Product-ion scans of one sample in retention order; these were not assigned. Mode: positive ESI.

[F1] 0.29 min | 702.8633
{"mz": [226.9520,90.9768,158.9643,362.9285,63.0364,65.0283,103.1427],
 "h": [999,819,574,149,57,52,51]}

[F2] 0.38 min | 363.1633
{"mz": [363.1635,83.1159,305.1584,304.3685,63.9629,105.0672],
 "h": [999,74,61,44,43,41]}

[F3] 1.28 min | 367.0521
{"mz": [367.0524,109.0649,81.9331,287.1281,81.9376,81.9265,67.0549,209.9790,215.2267,57.9118,78.1058,50.0025],
 "h": [999,357,138,103,87,86,71,56,51,49,47,46]}

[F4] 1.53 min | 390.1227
{"mz": [349.0973,241.0751,223.0652,185.0493,367.1079,56.9654,84.9601,269.0713,167.0382,203.0601,349.1373,205.0548,197.0500,102.9709,183.0344,251.0602,182.9978,71.9865,281.0060,356.9869,99.8594,84.0890,67.9940],
 "h": [999,359,310,305,284,222,212,106,97,94,81,69,68,59,57,57,51,49,48,43,39,39,35]}

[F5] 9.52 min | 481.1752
{"mz": [399.2520,381.2408,357.2054,339.1935,463.3101,388.1584,377.0806,465.3203,356.7363,86.0508,50.0686],
 "h": [999,357,302,299,88,69,68,62,62,50,42]}

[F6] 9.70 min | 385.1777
{"mz": [344.2265,385.1809,343.2239,112.0189,219.8252,131.0134,94.9350,64.0081,52.9568,56.9904,63.9979],
 "h": [999,176,119,64,56,54,47,43,43,42,41]}

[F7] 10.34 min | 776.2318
{"mz": [91.0576,299.0624,355.0711,285.0112,359.0302,225.0441,167.0556,371.1029,223.0658,114.0737,73.0473,373.0821,429.0905,303.0226,149.0459,281.0539,268.9809,283.0318,297.0852,267.0017,284.1417,239.0961,227.0233,93.0374,494.0964,94.0480],
 "h": [999,622,589,313,284,262,233,194,183,180,174,151,151,125,122,111,90,90,79,71,43,42,35,34,32,32]}

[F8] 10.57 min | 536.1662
{"mz": [299.0627,167.0559,91.0575,149.0455,344.9792,283.0325,281.0534,359.0314,225.0443,73.0475,415.0399,114.0738,221.0866,439.8370,374.4597,186.7868],
 "h": [999,504,432,155,125,117,112,85,83,81,72,70,36,34,32,31]}

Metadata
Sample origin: Cyanobacteria
Acquired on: Q Exactive
This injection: method: Q Exactive positive, data-dependent top 7
Title: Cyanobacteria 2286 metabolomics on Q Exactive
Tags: Cyanobacteria
Repository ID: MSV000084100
